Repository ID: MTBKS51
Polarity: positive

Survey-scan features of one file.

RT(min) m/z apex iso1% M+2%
13.61 115.970 5.0e1 - -
13.61 572.450 4.5e1 - -
13.61 335.279 3.6e1 - -
13.64 149.958 6.9e1 - -
13.64 614.499 5.9e1 - -
13.64 143.963 5.7e1 - -
13.64 448.394 3.4e1 - -
13.65 410.369 7.0e1 - -
13.67 156.998 3.6e1 - -
13.67 103.509 3.4e1 - -
13.67 403.242 9.0e1 - -
13.67 186.980 7.8e1 - -
13.67 482.413 5.3e1 - -
13.67 436.403 4.2e1 - -
13.67 156.993 3.1e1 - -
13.68 658.520 8.6e1 - -
13.68 329.168 5.9e1 19 -
13.68 438.390 5.7e1 - -
13.68 425.221 4.8e1 - -
13.68 151.955 3.9e1 - -
13.68 791.608 3.3e1 - -
13.70 165.987 4.2e1 - -
13.71 639.292 3.8e1 - -
13.71 394.349 3.3e1 - -
13.72 452.407 3.7e1 - -
13.72 158.008 3.2e1 - -
13.72 410.375 5.9e1 - -
13.73 154.977 5.3e1 - -
13.73 422.379 3.9e1 - -
13.74 422.383 4.2e1 - -
13.74 241.889 3.8e1 26 -
13.76 703.557 3.8e1 - -
13.77 143.962 6.6e1 - -
13.78 410.369 7.3e1 - -
13.78 153.955 3.5e1 - -
13.78 878.652 3.2e1 - -
13.79 571.481 3.4e1 - -
13.79 313.910 3.3e1 - -
13.81 746.581 8.2e1 - -
13.81 101.075 5.2e1 - -
13.81 659.520 4.9e1 - -
13.82 615.496 3.7e1 - -
13.83 570.465 7.8e1 - -
13.83 165.990 4.5e1 - -
13.83 835.644 3.4e1 - -
13.83 145.959 3.3e1 - -
13.84 746.571 7.9e1 - -
13.84 878.666 4.4e1 51 -
13.86 702.554 1.1e2 - -
13.86 790.606 7.5e1 - -
13.86 440.371 7.1e1 - -
13.87 151.958 3.7e1 - -
13.87 102.130 3.3e1 - -
13.89 186.985 6.5e1 - -
13.89 408.366 3.8e1 - -
13.89 153.958 5.0e1 - -
13.89 496.424 3.2e1 - -
13.90 658.521 1.1e2 - -
13.91 423.359 3.4e1 - -
13.91 426.412 3.3e1 - -
13.92 526.438 1.0e2 - -
13.92 223.991 7.9e1 - -
13.93 436.405 3.8e1 - -
13.93 540.446 3.5e1 43 -
13.94 410.365 7.0e1 - -
13.94 482.411 8.1e1 - -
13.94 556.452 4.3e1 - -
13.94 791.619 3.2e1 47 -
13.95 528.422 6.3e1 - -
13.95 422.384 4.4e1 - -
13.96 141.987 6.4e1 - -
13.96 396.350 4.3e1 - -
13.97 746.578 1.0e2 - -
13.97 158.968 5.3e1 - -
13.97 468.392 4.6e1 - -
13.97 615.499 4.3e1 - -
13.97 284.921 3.4e1 - -
13.97 542.429 3.2e1 - -
13.98 223.994 8.1e1 - -
13.98 450.419 4.2e1 - -
13.98 151.955 3.8e1 - -
13.98 145.961 3.4e1 - -
13.99 153.954 3.6e1 - -
13.99 156.996 3.1e1 - -
14.00 452.414 5.6e1 - -
14.01 747.577 4.2e1 - -
14.01 584.489 3.6e1 - -
14.02 424.387 7.1e1 - -
14.02 703.557 5.0e1 - -
14.02 394.357 4.1e1 - -
14.02 439.399 3.4e1 - -
14.03 571.469 4.9e1 - -
14.03 454.379 4.8e1 - -
14.03 716.572 3.4e1 - -
14.04 158.970 4.8e1 - -
14.05 452.408 6.2e1 45 -
14.05 483.414 3.4e1 - -
14.07 186.984 7.9e1 - -
14.08 151.955 3.7e1 - -
14.08 145.962 3.2e1 - -
